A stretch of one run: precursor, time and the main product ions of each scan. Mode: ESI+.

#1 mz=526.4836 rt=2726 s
mz_values = [102.1000,133.0611,375.7841,400.7891,327.2480,89.0700,123.0451,476.2580,473.4110,485.1210];
intensity_values = [1000,614,473,458,415,396,378,372,279,241];

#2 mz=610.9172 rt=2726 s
mz_values = [356.0121,355.1780,300.0690,354.8310,415.9991,542.9210,239.1360,468.8240,286.0311,72.9270];
intensity_values = [1000,467,247,232,166,165,155,149,142,136];

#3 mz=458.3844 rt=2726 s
mz_values = [308.3411,88.0401,203.0260,102.0721,199.1521,181.0400,74.0760,441.4170,109.0610,185.1570];
intensity_values = [1000,681,501,489,479,443,416,360,243,228];

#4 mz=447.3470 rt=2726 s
mz_values = [148.9910,149.9021,362.0130,85.0740,56.9221,166.9500,344.0751,72.9810,91.0410,71.0180];
intensity_values = [1000,385,378,326,234,221,164,155,138,132];

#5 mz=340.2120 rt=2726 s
mz_values = [56.9270,249.1420,227.0510,267.0260,102.1190,123.0090,221.0930,97.1321,58.9160,323.3310];
intensity_values = [1000,710,560,487,350,342,331,331,299,298];

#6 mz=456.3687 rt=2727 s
mz_values = [102.0950,231.0500,74.0430,232.1280,85.1210,88.0171,111.1390,101.0011,123.1030,150.0580];
intensity_values = [1000,283,154,151,102,67,46,45,44,44];

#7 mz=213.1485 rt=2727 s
mz_values = [68.9210,54.9541,57.0611,99.0390,185.0490,83.0390,111.0400,97.0220,109.0900,170.8570];
intensity_values = [1000,604,582,472,353,351,337,328,268,254];

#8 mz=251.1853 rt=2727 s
mz_values = [58.9571,56.9601,235.1310,196.0981,234.1700,224.2150,150.0740,59.9690,101.0940,98.9881];
intensity_values = [1000,901,871,812,777,559,316,302,260,254];

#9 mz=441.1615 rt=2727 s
mz_values = [99.0711,352.0420,356.9741,381.2050,102.0721,398.6631,371.0270,265.2410,158.9600,423.0751];
intensity_values = [1000,415,135,75,63,56,54,50,39,32];

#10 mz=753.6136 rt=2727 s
mz_values = [184.1400,185.0950,186.1021,570.6450,551.0201,86.0940,382.9051,183.7810,572.6100,523.9990];
intensity_values = [1000,281,140,74,46,44,33,27,22,21];

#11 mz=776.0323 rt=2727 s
mz_values = [512.8320,718.0510,544.8580,428.7851,516.9110,607.9390,386.7191,470.8160,580.9040,593.9870];
intensity_values = [1000,695,613,595,557,545,447,426,401,328];

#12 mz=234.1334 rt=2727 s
mz_values = [173.0740,217.1430,155.0441,110.9950,44.9700,55.0060,89.0360,101.0380,83.0281,57.0230];
intensity_values = [1000,931,600,495,227,180,134,122,122,113];

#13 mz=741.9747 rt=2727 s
mz_values = [618.9750,537.0071,509.6850,494.8160,452.7360,510.0120,398.6781,425.6700,576.9280,467.9100];
intensity_values = [1000,830,476,389,377,292,170,169,156,141];

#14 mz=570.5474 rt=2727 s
mz_values = [225.1990,95.0100,109.1390,85.0711,135.0880,81.0811,71.0940,68.9550,121.0831,272.3180];
intensity_values = [1000,942,705,665,507,507,504,383,383,355];

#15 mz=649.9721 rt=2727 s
mz_values = [549.8311,480.9371,507.8650,441.8611,581.9120,522.8000,423.7370,357.7760,397.4741,414.7010];
intensity_values = [1000,358,312,281,277,272,241,240,211,190];

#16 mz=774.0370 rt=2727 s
mz_values = [299.1520,507.8781,221.1710,575.9780,712.9270,511.8600,539.8120,239.0130,602.9630,465.8181];
intensity_values = [1000,950,875,673,603,570,545,517,482,479];

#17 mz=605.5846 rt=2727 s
mz_values = [605.5900,346.4150,570.5660,299.2831,95.1041,97.0910,109.1021,83.0150,81.1170,265.2851];
intensity_values = [1000,273,212,178,156,113,104,98,97,93];

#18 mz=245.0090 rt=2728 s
mz_values = [160.9361,162.9270,54.9580,118.9450,144.9610,99.0830,83.0071,217.2230,57.0050,84.1200];
intensity_values = [1000,998,877,798,793,715,613,579,516,515];

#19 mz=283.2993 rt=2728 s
mz_values = [142.0470,88.0611,54.9571,57.0181];
intensity_values = [1000,370,107,17];

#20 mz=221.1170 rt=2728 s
mz_values = [91.0420,73.0061,92.0421,73.9980,88.0350,179.9721,166.0231,74.9271,87.0270,162.0850];
intensity_values = [1000,988,593,495,87,87,82,80,80,70];

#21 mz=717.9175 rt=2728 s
mz_values = [511.8361,385.7461,606.9120,427.8800,579.9280,515.7490,543.9410,469.7670,426.9800,470.1640];
intensity_values = [1000,620,614,610,594,449,372,359,291,266];

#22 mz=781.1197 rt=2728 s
mz_values = [88.0800,552.0031,184.1461,146.9821,598.6180,509.9140,583.9371,722.6080,468.0670,431.7750];
intensity_values = [1000,734,625,346,262,253,228,206,182,174];

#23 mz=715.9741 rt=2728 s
mz_values = [510.8910,384.7840,426.7491,468.9041,578.9080,606.0370,514.8560,542.9410,441.7761,483.8560];
intensity_values = [1000,766,755,708,621,515,475,433,394,281];

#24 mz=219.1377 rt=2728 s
mz_values = [100.0570,156.0121,110.9720,174.0710,111.9511,54.9411,101.0060,155.0840,84.0510,82.9750];
intensity_values = [1000,357,205,178,156,111,111,100,86,80];

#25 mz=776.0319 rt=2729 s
mz_values = [513.9991,719.0340,387.7260,386.8141,485.8090,608.8090,471.9171,544.8710,595.0330,517.6840];
intensity_values = [1000,780,708,607,549,525,519,479,479,472];

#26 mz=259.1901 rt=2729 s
mz_values = [123.0680,129.0961,105.0350,111.0560,57.0370,54.9960,147.0731,133.1210,69.0651,95.0321];
intensity_values = [1000,529,485,461,431,374,359,357,349,338];

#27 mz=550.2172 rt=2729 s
mz_values = [384.7490,426.8150,468.8940,356.7271,510.9470,239.0510,222.0920,242.0490,222.9850,240.0840];
intensity_values = [1000,745,448,370,179,65,57,49,48,41];

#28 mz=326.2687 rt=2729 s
mz_values = [242.0500,58.9830,120.9841,88.0380,56.9140,89.0030,182.9700,71.0271,266.0770,284.1680];
intensity_values = [1000,524,279,221,175,131,128,125,88,87];

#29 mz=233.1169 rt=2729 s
mz_values = [56.9711,177.1170,121.0980,95.0791,69.0600,215.1030,178.0070,58.9650,134.9900,145.0840];
intensity_values = [1000,846,411,358,349,338,324,314,313,301];

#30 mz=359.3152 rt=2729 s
mz_values = [99.0141,100.0291,270.1331,54.9440,56.9861,341.2610,81.0361,177.0700,71.0630,225.0610];
intensity_values = [1000,357,124,74,74,72,66,56,52,44];

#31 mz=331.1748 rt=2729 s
mz_values = [99.0360,108.0000,56.9881,271.1241,116.9330,70.9820,228.8860,176.9430,81.0390,91.0270];
intensity_values = [1000,147,85,80,73,72,71,70,70,68];

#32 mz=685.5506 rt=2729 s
mz_values = [570.6030,430.0670,359.0960,429.2800,359.7810,355.1560,356.1200,358.6731,72.9201,224.8400];
intensity_values = [1000,362,357,254,207,207,182,142,112,84];

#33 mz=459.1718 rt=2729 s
mz_values = [159.0700,383.2731,298.9610,222.0401,148.9810,221.0770,167.0030,240.0310,224.8501,226.1600];
intensity_values = [1000,922,907,797,758,697,693,661,638,582];

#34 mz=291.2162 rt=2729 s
mz_values = [121.0240,56.9870,59.0430,197.0960,273.2961,123.0130,104.9730,179.0100,213.0131,137.1150];
intensity_values = [1000,736,361,301,187,185,158,153,149,145];

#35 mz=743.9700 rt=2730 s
mz_values = [620.9641,538.9300,511.8480,496.8870,454.8220,469.7080,412.7050,427.8810,525.9420,384.8780];
intensity_values = [1000,974,718,680,479,474,455,375,187,161];

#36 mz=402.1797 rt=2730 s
mz_values = [99.0151,226.0720,224.9651,296.2000,239.1550,222.0930,239.9120,100.0380,299.9460,221.0021];
intensity_values = [1000,673,621,479,465,427,404,362,218,186];

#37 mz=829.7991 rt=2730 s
mz_values = [570.6280,523.5390,184.1470,95.1160,81.0700,272.2950,225.2200,570.2250,85.9860,299.0590];
intensity_values = [1000,358,114,45,40,38,38,37,32,29];

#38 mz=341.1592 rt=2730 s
mz_values = [99.0070,91.0680,73.0610,324.8640,54.9510,56.9460,81.0390,71.0801,325.2061,285.1940];
intensity_values = [1000,748,676,170,153,138,89,84,76,66];

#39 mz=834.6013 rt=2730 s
mz_values = [184.0871,651.4340,86.0390,775.7820,146.8781,592.4900,314.0700,124.9630,563.3541,775.4260];
intensity_values = [1000,108,78,53,32,31,23,22,17,15];

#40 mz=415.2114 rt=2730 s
mz_values = [119.0530,120.0731,74.0170,345.7971,202.0520,129.0730,72.9000,84.9810,344.8860,149.9201];
intensity_values = [1000,491,123,103,66,64,59,53,51,50];

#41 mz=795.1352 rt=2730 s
mz_values = [102.0581,184.0301,583.9490,123.0800,717.0400,511.3290,552.0610,509.0000,653.8780,441.7200];
intensity_values = [1000,691,182,124,115,86,83,81,77,76];

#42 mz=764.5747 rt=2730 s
mz_values = [102.0680,103.0980,747.8630,552.2710,194.8970,586.7380,571.5130,139.0750,89.0520,185.1370];
intensity_values = [1000,174,129,105,89,83,79,73,70,63];

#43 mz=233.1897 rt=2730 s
mz_values = [57.0220,58.9111,121.1410,95.0161,107.1261,176.8420,135.0021,177.2200,69.0180,158.9710];
intensity_values = [1000,424,342,319,300,244,240,240,220,220];

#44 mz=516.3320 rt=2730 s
mz_values = [102.0830,220.9810,225.0190,103.0500,238.9550,119.0151,377.1181,465.2720,499.2560,354.9900];
intensity_values = [1000,398,374,337,302,150,123,103,98,96];

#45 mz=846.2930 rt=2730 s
mz_values = [225.1220,239.0431,221.0360,295.0891,299.0640,549.5471,575.5751,369.0520,184.0260,149.0240];
intensity_values = [1000,743,534,436,429,385,346,233,212,202];

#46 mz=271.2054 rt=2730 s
mz_values = [142.1190,57.0300,229.2160,98.9950,228.8940,68.9720,71.0590,81.0510,54.9080,123.1430];
intensity_values = [1000,512,473,378,270,266,257,254,248,234];

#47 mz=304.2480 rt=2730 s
mz_values = [111.1380,68.9570,98.9730,113.0980,72.9890,287.0160,215.1501,143.0840,71.0170,159.8050];
intensity_values = [1000,518,184,140,90,70,61,61,51,49];

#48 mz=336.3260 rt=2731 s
mz_values = [95.0390,319.2000,150.9830,57.0080,149.9430,88.0970,318.2130,81.0260,109.0541,133.1280];
intensity_values = [1000,935,899,847,815,813,752,708,707,681];

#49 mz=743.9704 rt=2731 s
mz_values = [621.9351,539.9390,184.0680,428.6851,512.8850,497.9050,455.8400,413.9680,538.8870,496.8221];
intensity_values = [1000,761,466,451,425,418,403,209,206,187];

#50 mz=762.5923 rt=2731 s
mz_values = [184.1190,185.0800,186.0200,762.5980,100.1180];
intensity_values = [1000,264,112,83,16];

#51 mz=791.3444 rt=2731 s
mz_values = [184.0020,315.3141,314.3500,775.1830,142.0370,651.5360,775.5060,774.5240,102.1400,698.2980];
intensity_values = [1000,674,360,114,113,91,86,73,73,65];

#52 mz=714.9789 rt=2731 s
mz_values = [510.0150,425.9601,383.7250,467.9290,577.9340,605.0090,541.9280,355.6610,398.8481,483.0690];
intensity_values = [1000,828,728,687,579,455,347,346,304,250];

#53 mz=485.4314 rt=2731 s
mz_values = [59.9301,102.1230,58.9641,88.1050,334.9570,374.8880,358.7910,402.7920,103.1401,345.1590];
intensity_values = [1000,167,146,113,43,42,40,34,30,26];

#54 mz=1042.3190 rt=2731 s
mz_values = [551.9120,467.8851,509.8661,425.6931,383.7900,524.9681,508.8800,554.0400,583.8830,510.3210];
intensity_values = [1000,639,561,479,350,257,228,191,174,144];

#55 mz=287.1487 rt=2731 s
mz_values = [98.9991,111.0840,69.0170,54.9730,160.9630,175.1270,95.0540,135.0970,83.1150,72.9420];
intensity_values = [1000,462,355,272,269,244,237,221,188,182];

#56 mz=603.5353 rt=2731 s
mz_values = [95.0500,265.2220,81.0040,83.1140,69.0321,109.1500,121.1330,135.0590,97.0240,149.1010];
intensity_values = [1000,889,884,688,640,511,504,503,440,353];

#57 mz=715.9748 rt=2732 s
mz_values = [428.8030,470.8720,523.8210,512.8251,552.8840,443.7670,426.8111,580.8800,657.9660,356.7981];
intensity_values = [1000,907,777,777,581,529,521,472,428,399];

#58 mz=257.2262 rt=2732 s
mz_values = [56.9891,95.0321,147.0530,201.1380,109.0660,121.0881,71.0170,81.0380,69.0300,186.9940];
intensity_values = [1000,636,506,486,486,412,411,387,349,328];

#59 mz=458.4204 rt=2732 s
mz_values = [224.9920,239.0350,298.9540,149.0111,166.9671,221.1371,91.0580,294.9820,227.0800,72.9700];
intensity_values = [1000,853,799,660,647,476,248,204,201,187];

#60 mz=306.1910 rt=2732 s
mz_values = [98.9950,88.0510,54.9150,246.0081,264.0920,73.0171,83.0370,88.9291,220.1830,163.0560];
intensity_values = [1000,972,140,139,124,118,101,96,83,82];

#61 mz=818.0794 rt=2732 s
mz_values = [184.0560,526.9690,510.8220,758.0740,356.6721,553.8260,468.8320,552.9840,185.1960,747.1040];
intensity_values = [1000,241,239,226,224,150,149,132,131,107];

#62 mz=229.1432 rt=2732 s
mz_values = [100.0240,69.0390,88.0521,114.1070,115.0800,54.9090,151.0480,105.1430,83.0070,56.9530];
intensity_values = [1000,486,334,264,260,217,207,178,176,148];

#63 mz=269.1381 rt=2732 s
mz_values = [98.9911,100.0220,57.0720,70.9731,54.9391,158.0050,252.0630,97.0100,228.1360,197.0221];
intensity_values = [1000,545,533,386,291,218,201,186,179,148];

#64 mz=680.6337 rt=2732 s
mz_values = [607.4030,551.4000,495.2990,663.4310,662.5521,312.3260,369.3710,556.8911,311.9380,360.7461];
intensity_values = [1000,969,537,472,428,334,219,187,151,116];

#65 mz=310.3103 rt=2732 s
mz_values = [101.0011,58.9801,57.0200,97.0700,83.0230,68.9850,95.1100,81.0680,275.0720,250.2310];
intensity_values = [1000,722,321,298,227,193,170,157,147,138];

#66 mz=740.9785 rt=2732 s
mz_values = [617.9600,183.9940,493.7720,535.7820,467.2180,451.7170,452.0560,522.7570,186.0081,399.8040];
intensity_values = [1000,878,403,402,352,337,334,274,249,229];

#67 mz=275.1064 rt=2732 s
mz_values = [105.0680,197.1340,257.1900,109.0840,123.0240,56.9550,80.9570,200.9121,148.9851,136.8861];
intensity_values = [1000,490,326,206,172,166,154,152,138,134];

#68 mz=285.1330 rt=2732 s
mz_values = [99.0810,144.1210,268.9001,143.1001,142.1490,88.0030,56.9660,71.0590,267.1640,109.0940];
intensity_values = [1000,971,790,786,703,657,494,402,395,331];

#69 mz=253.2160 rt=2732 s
mz_values = [229.0760,98.9341,197.1581,141.0740,95.0730,56.9201,69.0650,81.0240,54.9281,179.1280];
intensity_values = [1000,844,782,775,482,456,409,310,292,278];

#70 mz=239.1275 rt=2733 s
mz_values = [221.0880,91.0220,57.0340,89.1000,104.9790,69.0590,123.0730,95.0560,73.0460,163.0470];
intensity_values = [1000,698,312,311,288,181,179,162,161,149];

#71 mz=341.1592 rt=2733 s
mz_values = [73.0231,91.0660,98.9530,326.0230,57.0360,99.9690,74.0130,92.0260,102.0620,54.9010];
intensity_values = [1000,876,739,385,359,309,266,191,162,145];

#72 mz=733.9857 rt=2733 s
mz_values = [184.0180,102.1390,468.8590,426.8330,511.6861,543.0240,514.5300,511.0580,384.8881,512.7280];
intensity_values = [1000,764,653,571,436,423,421,409,396,385];

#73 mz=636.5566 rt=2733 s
mz_values = [400.6771,428.8910,601.5950,470.7170,442.8781,337.3450,339.2530,512.7730,386.8720,356.8690];
intensity_values = [1000,999,924,782,730,696,613,593,565,551];

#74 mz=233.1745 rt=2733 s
mz_values = [57.0160,177.0850,59.0251,135.0860,191.1350,163.0530,107.0240,68.9630,187.1611,81.0681];
intensity_values = [1000,552,420,404,331,292,266,263,243,230];

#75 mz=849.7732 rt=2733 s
mz_values = [576.4860,550.5311,575.6320,552.5161,549.5820,578.6290,551.6610,183.9880,577.5090,80.9640];
intensity_values = [1000,716,700,607,492,385,318,258,248,142];

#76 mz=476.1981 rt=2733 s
mz_values = [142.0600,301.9361,240.0981,241.9581,149.0270,372.0000,298.0531,102.0391,299.8080,222.9820];
intensity_values = [1000,482,437,343,338,333,322,321,309,306];

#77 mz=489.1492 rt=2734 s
mz_values = [104.9990,418.9901,122.9360,411.0750,75.0310,149.0260,119.0901,471.3410,72.9051,91.0490];
intensity_values = [1000,767,656,520,231,202,173,169,128,110];

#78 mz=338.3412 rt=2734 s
mz_values = [249.1400,210.0901,213.1480,165.0280,227.1651,182.0330,71.0330,209.1550,56.9731,149.1490];
intensity_values = [1000,969,665,646,581,454,434,428,423,410];

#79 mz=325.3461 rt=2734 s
mz_values = [56.9611,68.9560,83.0250,109.0130,84.9380,111.1250,55.0060,307.1770,97.0040,229.0610];
intensity_values = [1000,511,445,396,391,349,347,287,263,254];

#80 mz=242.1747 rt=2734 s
mz_values = [56.9530,88.0610,200.0061,169.0300,95.0471,111.0141,109.0160,69.0040,214.2171,157.9771];
intensity_values = [1000,673,603,424,417,391,388,386,371,332];

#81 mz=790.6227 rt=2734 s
mz_values = [183.9991,185.0820,142.0410,185.9770,686.5200,319.2211,86.0660,666.4710,649.4860,489.6560];
intensity_values = [1000,267,136,97,35,31,30,29,28,28];

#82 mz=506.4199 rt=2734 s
mz_values = [88.1080,102.1360,74.0741,411.9171,238.2180,379.2590,298.0220,73.0010,295.6911,427.7960];
intensity_values = [1000,152,51,39,37,36,35,33,26,26];

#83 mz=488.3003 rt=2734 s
mz_values = [74.0031,327.1640,119.0100,59.9840,102.1001,134.9670,159.0051,426.1270,347.2870,405.0870];
intensity_values = [1000,688,636,246,223,202,140,96,93,85];

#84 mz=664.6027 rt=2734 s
mz_values = [496.3360,552.3950,540.9200,513.8510,608.4330,495.2570,498.9351,622.9410,471.7870,551.3770];
intensity_values = [1000,904,550,496,479,384,297,263,229,193];

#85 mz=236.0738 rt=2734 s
mz_values = [219.0571,57.0020,141.0461,180.1201,95.0600,58.0101,179.0170,102.1310,104.0760,58.9651];
intensity_values = [1000,551,507,440,367,207,203,170,151,119];

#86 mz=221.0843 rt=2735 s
mz_values = [149.0480,73.0240,91.0421,93.0820,74.9670,176.9540,208.9920,135.0900,95.0111,56.9181];
intensity_values = [1000,166,150,96,84,78,54,52,41,40];

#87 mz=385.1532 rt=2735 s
mz_values = [227.1050,225.0020,223.0811,301.0430,239.0290,240.9950,149.1290,220.9870,225.9500,166.9070];
intensity_values = [1000,602,375,331,322,315,307,264,247,243];

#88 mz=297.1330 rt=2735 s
mz_values = [226.9890,90.9870,225.0450,57.0281,229.0330,69.0181,73.0661,225.9870,283.0400,111.1261];
intensity_values = [1000,316,311,262,184,183,180,172,155,143];

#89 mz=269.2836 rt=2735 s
mz_values = [99.0480,54.9731,57.0261,69.0031,83.0750,80.9710,109.1300,95.1270,97.0300,85.0531];
intensity_values = [1000,309,149,89,85,55,53,46,41,40];

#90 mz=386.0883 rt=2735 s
mz_values = [226.0260,225.0220,240.0060,221.9910,300.0370,74.0220,91.0520,73.0451,149.0291,299.0990];
intensity_values = [1000,846,538,467,442,414,318,313,312,249];

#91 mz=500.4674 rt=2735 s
mz_values = [74.0851,74.9790,202.1021,159.0691,88.0940,381.4030,80.9920,385.3631,359.6530,284.8440];
intensity_values = [1000,240,136,89,88,81,78,52,51,51];

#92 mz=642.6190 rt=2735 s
mz_values = [369.3690,147.0280,341.0641,95.0590,161.1231,369.6830,174.9521,552.1120,559.7651,624.2080];
intensity_values = [1000,357,310,246,240,239,171,156,125,123];

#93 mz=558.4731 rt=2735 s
mz_values = [398.4030,131.9600,541.3181,127.1290,397.3210,370.2710,463.3550,401.7650,81.0080,101.9570];
intensity_values = [1000,482,470,463,453,436,370,361,354,341];

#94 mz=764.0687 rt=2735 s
mz_values = [88.1030,511.8300,620.9471,620.4771,497.0021,454.9391,623.0030,298.9481,728.4200,654.2181];
intensity_values = [1000,811,762,641,482,470,455,437,431,407];

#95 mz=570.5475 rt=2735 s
mz_values = [95.1300,71.0470,97.0241,109.0860,85.1210,536.6940,83.0430,68.9301,80.9311,135.0950];
intensity_values = [1000,909,723,716,651,448,428,388,339,298];

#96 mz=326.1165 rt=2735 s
mz_values = [242.0551,58.9420,88.0640,284.1160,56.9030,266.0930,71.1040,121.1180,84.9680,88.9170];
intensity_values = [1000,316,197,117,97,79,77,71,67,65];

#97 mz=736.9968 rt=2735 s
mz_values = [102.1260,657.8910,74.0170,551.9510,620.7181,717.9730,509.7920,536.7900,542.8921,425.6960];
intensity_values = [1000,341,262,238,229,221,195,190,163,161];

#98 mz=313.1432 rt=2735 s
mz_values = [139.0730,203.1490,91.0920,149.0641,121.0230,81.1091,54.9331,226.0410,56.9580,71.0301];
intensity_values = [1000,815,720,610,521,520,513,478,359,295];

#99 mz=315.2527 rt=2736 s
mz_values = [203.1051,226.1440,121.1520,81.0640,91.0971,92.1091,148.9920,57.0091,70.9870,185.0060];
intensity_values = [1000,676,617,538,435,401,384,384,295,284];

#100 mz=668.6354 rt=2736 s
mz_values = [370.3770,369.2770,369.9830,161.0531,147.0410,371.2981,189.0450,151.1511,135.0181,203.2080];
intensity_values = [1000,805,172,156,152,148,115,66,65,64];

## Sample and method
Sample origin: Homo sapiens
Mass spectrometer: Orbitrap Eclipse
Preparation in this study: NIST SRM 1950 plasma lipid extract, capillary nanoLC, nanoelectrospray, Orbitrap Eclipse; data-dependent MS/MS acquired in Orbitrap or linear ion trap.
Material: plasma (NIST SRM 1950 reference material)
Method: MS/MS in quadrupole linear ion trap
Study: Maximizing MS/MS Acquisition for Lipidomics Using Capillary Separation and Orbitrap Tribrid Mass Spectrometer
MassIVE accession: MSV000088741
